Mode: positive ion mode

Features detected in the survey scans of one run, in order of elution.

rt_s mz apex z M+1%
499 146.974 2.0e0 - -
500 111.985 2.3e1 - -
502 153.124 3.0e0 - -
502 182.982 1.6e1 - -
503 171.990 1.3e1 - -
503 114.971 1.0e1 - -
503 236.954 8.1e0 - -
503 147.974 7.1e0 - -
503 497.322 5.1e0 - -
503 547.306 5.1e0 - -
504 111.991 1.8e1 - -
504 184.985 1.5e1 - -
504 111.525 1.4e1 - -
504 306.891 3.0e0 - -
504 112.513 7.1e0 - -
504 127.978 5.1e0 - -
504 102.029 4.1e0 - -
505 119.960 2.0e0 - -
505 148.984 2.0e0 - -
506 159.972 1.7e1 - -
506 125.971 7.1e0 - -
506 124.960 4.1e0 - -
507 100.018 8.8e0 - -
507 260.894 3.0e0 - -
507 193.166 2.0e0 - -
507 111.983 1.6e1 - -
508 169.981 1.7e1 - -
508 131.970 4.2e0 - -
508 110.521 6.1e0 - -
509 156.966 1.3e1 - -
509 142.996 5.1e0 - -
510 117.964 1.4e1 - -
510 182.963 6.6e0 - -
510 147.967 6.1e0 - -
510 159.965 1.3e1 - -
510 117.935 7.1e0 - -
511 100.511 2.3e1 - -
511 101.075 6.1e0 - -
511 165.990 9.1e0 - -
511 163.982 3.0e0 - -
512 141.004 6.7e0 - -
512 151.960 3.0e0 - -
513 114.975 1.2e1 - -
513 112.518 6.1e0 - -
513 258.888 1.0e1 - -
515 111.988 2.5e1 - -
515 131.973 6.1e0 - -
516 100.077 3.0e0 - -
517 127.972 3.0e0 - -
518 128.953 3.7e1 - -
518 100.014 7.1e0 - -
518 165.979 6.1e0 - -
518 147.968 5.1e0 - -
519 111.522 1.7e1 - -
519 138.982 5.1e0 - -
520 171.995 1.5e1 - -
520 117.937 8.1e0 - -
520 358.803 2.0e0 - -
521 110.522 5.1e0 - -
522 147.968 5.1e0 - -
522 139.995 1.5e1 - -
522 176.978 5.7e0 - -
523 111.519 1.4e1 - -
523 112.519 8.1e0 - -
523 125.968 4.1e0 - -
524 243.893 5.1e0 - -
524 102.095 4.0e0 - -
525 130.007 1.1e1 - -
525 128.032 3.0e0 - -
525 169.984 1.4e1 - -
525 100.016 4.1e0 - -
525 101.012 4.1e0 - -
526 112.961 2.1e1 - -
526 169.976 1.8e1 - -
526 142.969 7.1e0 - -
526 131.980 2.0e0 - -
527 111.520 1.5e1 - -
527 165.993 6.1e0 - -
527 147.968 5.1e0 - -
528 171.996 1.4e1 - -
528 144.981 3.0e0 - -
528 145.959 4.1e0 - -
529 115.967 2.0e1 - -
529 169.980 1.4e1 - -
529 236.943 7.1e0 - -
529 154.990 2.3e1 - -
529 101.069 5.1e0 - -
530 113.019 1.0e1 - -
530 130.001 1.0e1 - -
530 140.997 9.1e0 - -
530 100.512 1.6e1 - -
530 146.988 3.0e0 - -
531 158.005 2.0e1 - -
531 187.959 5.1e0 - -
532 242.893 4.1e0 - -
532 129.961 4.1e0 - -
532 102.017 1.0e1 - -
533 157.081 5.1e0 - -
535 110.018 2.5e1 - -
535 113.014 7.2e0 - -
